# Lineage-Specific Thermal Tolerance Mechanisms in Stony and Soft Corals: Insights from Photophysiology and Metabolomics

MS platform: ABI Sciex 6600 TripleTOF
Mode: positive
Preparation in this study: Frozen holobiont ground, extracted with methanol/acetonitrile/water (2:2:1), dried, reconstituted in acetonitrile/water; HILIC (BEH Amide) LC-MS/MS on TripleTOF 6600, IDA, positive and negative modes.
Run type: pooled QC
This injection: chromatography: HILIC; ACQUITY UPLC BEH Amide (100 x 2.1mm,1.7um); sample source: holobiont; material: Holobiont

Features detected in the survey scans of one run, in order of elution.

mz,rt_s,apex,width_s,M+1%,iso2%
514.410,135,1.3e6,4,-,-
86.953,135,1.0e6,3,-,-
730.562,136,1.3e7,3,48,-
732.576,136,9.9e6,4,58,-
548.395,136,4.0e6,6,38,-
546.379,136,3.2e6,6,-,-
74.287,136,3.0e6,7,-,-
764.639,136,2.8e6,4,-,-
259.129,136,2.2e6,9,-,-
423.176,136,1.2e6,7,-,-
286.310,136,1.2e6,5,-,-
522.379,136,9.9e6,5,32,-
726.567,136,8.1e6,11,-,-
226.107,136,4.0e6,12,-,-
194.081,136,2.8e6,12,-,-
524.395,136,2.7e6,4,-,-
333.129,136,2.4e6,7,-,-
97.067,136,2.4e6,3,-,-
737.611,136,1.7e6,3,-,-
814.628,136,1.6e6,5,-,-
347.221,136,1.5e6,15,-,-
724.552,136,1.5e6,9,-,-
756.617,136,1.5e6,4,-,-
712.637,136,1.3e6,7,-,-
361.161,136,1.2e6,3,-,-
262.238,136,1.2e6,17,-,-
687.538,136,1.1e6,8,-,-
115.050,136,1.1e6,7,-,-
75.397,136,1.0e6,9,-,-
101.107,136,1.0e6,3,-,-
122.081,136,9.9e5,11,-,-
710.536,137,1.8e6,7,-,-
362.326,137,1.8e6,6,-,-
739.626,137,1.4e6,10,-,-
75.620,137,1.0e6,7,-,-
710.592,138,6.1e6,5,-,-
708.576,138,6.1e6,4,51,-
706.561,138,5.4e6,4,43,-
520.363,138,4.7e6,5,-,-
88.625,138,4.0e6,65,-,-
390.275,138,3.7e6,23,35,-
888.597,138,2.3e6,5,-,-
704.546,138,1.9e6,3,-,-
72.506,138,1.8e6,4,-,-
558.229,138,1.7e6,23,-,-
451.259,138,1.6e6,3,-,-
200.093,138,1.4e6,19,-,-
74.399,138,1.2e6,9,-,-
692.547,138,1.2e6,7,-,-
125.107,138,1.1e6,4,-,-
97.068,138,8.8e6,3,-,-
910.712,138,8.0e6,5,50,24
712.551,138,4.7e6,10,46,-
72.730,138,4.3e6,5,-,-
96.954,138,2.9e6,3,-,-
97.179,138,2.4e6,3,-,-
820.618,139,7.5e6,5,60,30
682.562,139,5.4e6,5,48,-
854.561,139,1.5e6,7,-,-
636.521,140,1.1e7,9,43,-
498.379,140,6.5e6,4,36,-
830.567,140,4.4e6,7,50,-
684.573,140,3.4e6,4,-,-
231.106,140,3.3e6,40,-,-
778.573,140,2.8e6,5,-,-
696.520,140,1.4e6,7,-,-
846.584,140,1.2e7,4,65,25
810.637,140,1.0e7,5,45,-
764.558,140,9.9e6,5,48,-
698.535,140,8.5e6,8,51,-
474.379,140,6.4e6,5,-,-
824.651,140,4.4e6,6,52,-
71.173,140,3.3e6,7,-,-
828.552,140,2.2e6,5,-,-
672.520,140,1.9e6,11,-,-
284.295,140,1.9e6,11,-,-
88.290,140,1.8e6,5,-,-
71.284,140,1.7e6,5,-,-
788.558,140,1.2e6,3,-,-
685.609,140,9.8e5,8,-,-
88.625,141,1.4e7,5,-,-
834.602,141,1.3e7,5,54,-
767.578,141,1.2e7,7,-,-
156.149,141,1.0e7,3,-,-
836.614,141,7.1e6,5,53,-
160.112,141,6.4e6,3,-,-
86.956,141,5.4e6,3,-,-
88.512,141,5.2e6,4,-,-
656.545,141,4.0e6,4,55,-
88.737,141,3.7e6,5,-,-
185.077,141,2.7e6,12,-,-
797.527,141,2.6e6,3,-,-
808.108,141,2.4e6,3,-,-
611.540,141,2.3e6,7,-,-
655.533,141,1.2e6,7,-,-
85.399,142,5.6e6,3,-,-
494.347,142,5.2e6,4,-,-
472.363,142,4.4e6,5,-,-
804.585,142,4.3e6,4,-,-
74.060,142,3.7e6,177,-,-
838.623,142,3.6e6,7,55,-
87.068,142,2.8e6,5,-,-
90.067,142,2.1e6,7,-,-
417.787,142,1.7e6,8,-,-
361.274,142,1.6e6,9,-,-
684.519,142,1.6e6,11,-,-
611.507,142,1.5e6,9,-,-
752.557,142,1.5e7,6,52,-
824.602,142,1.0e7,4,52,-
790.573,142,8.7e6,7,52,-
808.623,142,8.7e6,5,35,-
780.590,142,8.6e6,7,66,-
88.954,142,8.4e6,5,-,-
576.389,142,5.5e6,3,-,-
826.619,142,5.4e6,3,53,-
89.179,142,4.1e6,3,-,-
904.591,142,3.1e6,5,-,-
773.623,142,3.0e6,8,-,-
905.594,142,2.9e6,3,-,-
128.143,142,2.8e6,4,-,-
762.624,142,2.3e6,8,-,-
759.529,142,1.6e6,5,-,-
643.560,142,1.6e6,13,-,-
822.585,143,1.4e7,5,39,-
754.571,143,7.5e6,4,42,-
814.626,143,6.1e6,4,37,-
750.540,143,5.7e6,6,53,-
804.548,143,4.7e6,4,48,-
85.511,143,3.8e6,5,-,-
738.542,143,3.6e6,5,-,-
86.953,143,3.5e6,5,-,-
625.345,143,2.6e6,6,-,-
392.292,143,1.7e6,7,-,-
70.949,143,1.7e6,9,-,-
748.527,143,1.6e6,7,-,-
89.843,143,1.6e6,5,-,-
200.153,143,1.5e6,3,-,-
778.652,143,1.2e6,14,-,-
97.040,143,1.2e6,9,-,-
482.395,144,1.2e7,4,26,-
286.310,144,9.0e6,3,-,-
756.590,144,7.7e6,4,40,-
455.384,144,7.3e6,4,30,-
816.596,144,6.2e6,5,76,-
799.592,144,3.3e6,3,-,-
464.384,144,2.0e6,3,-,-
87.064,144,1.9e6,4,-,-
184.079,144,1.4e6,11,-,-
347.145,144,1.4e6,4,-,-
334.295,144,1.4e7,20,21,-
772.620,144,7.3e6,7,-,-
302.305,144,6.3e6,11,-,-
351.300,144,6.2e6,3,-,-
636.496,144,3.2e6,5,58,-
795.569,144,2.1e6,3,-,-
82.509,144,1.7e6,5,-,-
88.112,144,1.5e6,19,-,-
875.600,144,1.5e6,3,-,-
613.554,144,1.1e6,3,-,-
827.596,145,6.2e6,3,-,-
834.595,145,5.7e6,7,-,-
84.285,145,4.8e6,3,-,-
759.607,145,2.7e6,4,-,-
724.526,145,2.7e6,6,56,-
84.621,145,2.4e6,5,-,-
475.382,145,2.2e6,8,-,-
722.513,145,1.8e6,3,-,-
82.733,145,1.7e6,7,-,-
125.000,145,1.2e6,7,-,-
446.347,146,8.0e6,5,26,-
87.400,146,4.7e6,5,-,-
468.379,146,3.5e6,3,-,-
87.176,146,2.7e6,5,-,-
388.296,146,2.5e6,4,-,-
87.512,146,2.2e6,5,-,-
754.535,146,2.1e6,5,-,-
87.288,146,1.3e6,3,-,-
547.213,146,1.3e6,4,-,-
746.603,146,1.4e7,6,39,-
84.510,146,1.3e7,3,-,-
770.564,146,8.4e6,3,54,-
766.536,146,6.2e6,5,39,-
768.551,146,5.3e6,5,60,-
661.466,146,2.3e6,5,-,-
764.520,146,1.9e6,5,-,-
888.598,146,1.8e6,6,-,-
141.139,146,1.8e6,3,-,-
188.093,146,1.4e6,18,-,-
846.614,146,1.3e6,4,-,-
84.286,147,1.2e7,3,-,-
832.592,147,1.2e7,5,57,-
258.279,147,1.1e7,3,-,-
84.621,147,6.0e6,4,-,-
84.397,147,5.1e6,4,-,-
778.537,147,2.3e6,5,-,-
84.062,147,2.2e6,3,-,-
186.077,147,1.5e6,5,-,-
84.733,147,1.4e6,3,-,-
199.098,147,1.2e6,8,-,-
427.353,148,8.7e6,3,-,-
